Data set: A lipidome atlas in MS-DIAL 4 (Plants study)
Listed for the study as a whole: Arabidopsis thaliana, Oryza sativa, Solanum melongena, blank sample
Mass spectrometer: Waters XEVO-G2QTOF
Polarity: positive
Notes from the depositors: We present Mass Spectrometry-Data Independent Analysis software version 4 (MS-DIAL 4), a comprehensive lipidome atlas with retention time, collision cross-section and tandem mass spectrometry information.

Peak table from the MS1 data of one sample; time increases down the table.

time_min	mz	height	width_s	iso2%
2.17	392.273	1.1e3	3	-
2.18	658.402	9.2e2	5	-
2.18	171.135	7.0e2	3	-
2.18	724.454	4.8e2	6	-
2.18	256.263	3.4e2	8	-
2.18	187.128	3.4e2	3	-
2.19	492.323	6.8e2	3	-
2.19	800.486	4.2e2	5	-
2.19	1063.820	3.5e2	6	-
2.20	704.481	1.4e3	5	-
2.20	151.096	3.8e2	3	-
2.20	801.459	3.5e2	5	-
2.20	797.525	5.4e2	4	-
2.20	565.399	4.7e2	5	-
2.21	190.955	1.2e3	9	-
2.21	1048.821	4.1e2	9	-
2.22	786.497	9.5e2	5	-
2.23	1045.076	6.5e2	10	-
2.23	199.167	6.2e2	15	-
2.23	1064.088	5.4e2	16	-
2.23	883.718	4.4e2	3	-
2.23	107.071	3.4e2	8	-
2.23	1177.956	2.9e2	3	-
2.25	258.119	4.4e2	5	-
2.25	234.055	3.2e2	15	-
2.26	617.424	2.4e3	12	-
2.26	812.517	9.5e2	7	-
2.26	814.542	7.5e2	5	-
2.29	800.509	2.3e3	10	-
2.29	662.439	1.7e3	4	-
2.29	650.443	1.5e3	8	-
2.29	265.249	1.5e3	5	-
2.29	633.418	1.4e3	11	-
2.29	599.405	1.2e3	8	-
2.31	702.471	2.2e3	8	-
2.31	170.129	1.5e3	10	-
2.31	281.244	9.0e2	10	-
2.31	283.264	3.0e2	9	-
2.35	801.476	1.9e3	7	-
2.35	629.454	1.4e3	10	-
2.35	703.464	9.9e2	8	-
2.35	1063.843	5.8e2	10	-
2.36	594.277	1.9e3	10	-
2.36	581.397	1.3e3	5	-
2.36	828.528	1.2e3	6	-
2.36	511.520	9.2e2	2	-
2.36	810.537	5.3e2	8	-
2.36	114.093	3.0e2	12	-
2.39	660.424	2.7e3	5	-
2.39	387.131	1.1e3	4	-
2.39	149.933	9.3e2	16	-
2.39	457.334	8.1e2	4	-
2.39	392.200	7.9e2	3	-
2.39	726.466	7.3e2	10	-
2.39	810.523	5.0e2	7	-
2.39	820.508	3.3e2	11	-
2.39	337.261	2.7e2	5	-
2.41	1068.693	1.7e3	3	-
2.41	986.608	7.2e2	5	-
2.41	354.342	5.5e2	7	-
2.41	118.087	5.4e2	3	-
2.42	599.414	1.8e3	5	-
2.42	620.434	1.3e3	8	-
2.42	738.487	7.3e2	7	-
2.42	768.482	2.8e2	6	-
2.44	623.405	1.9e3	3	-
2.44	188.959	1.3e3	10	-
2.44	659.477	8.9e2	4	-
2.44	660.494	4.6e2	10	-
2.45	790.518	2.4e3	3	-
2.45	779.510	1.6e3	4	-
2.45	182.121	4.6e2	15	-
2.45	639.382	3.8e2	4	-
2.45	600.237	2.9e2	8	-
2.47	761.488	1.6e3	6	-
2.47	783.461	1.3e3	6	-
2.47	814.525	9.5e2	9	-
2.47	660.466	7.2e2	7	-
2.47	256.266	3.5e2	16	-
2.48	696.479	1.7e3	5	-
2.48	678.452	1.1e3	7	-
2.48	1060.346	7.8e2	17	-
2.48	814.512	6.4e2	8	-
2.50	314.276	2.5e3	8	-
2.50	1060.089	1.3e3	12	-
2.50	349.267	3.5e2	13	-
2.53	199.171	7.2e2	15	-
2.53	272.273	6.6e2	17	-
2.53	583.332	6.4e2	12	-
2.53	221.159	3.6e2	11	-
2.56	840.544	1.7e3	7	-
2.56	167.108	1.2e3	9	-
2.56	547.392	8.8e2	9	-
2.56	491.359	7.3e2	9	-
2.56	313.312	7.2e2	11	-
2.56	279.160	5.1e2	28	-
2.56	114.091	4.3e2	16	-
2.56	283.208	3.9e2	9	-
2.59	617.416	2.5e3	10	-
2.59	637.436	2.3e3	9	-
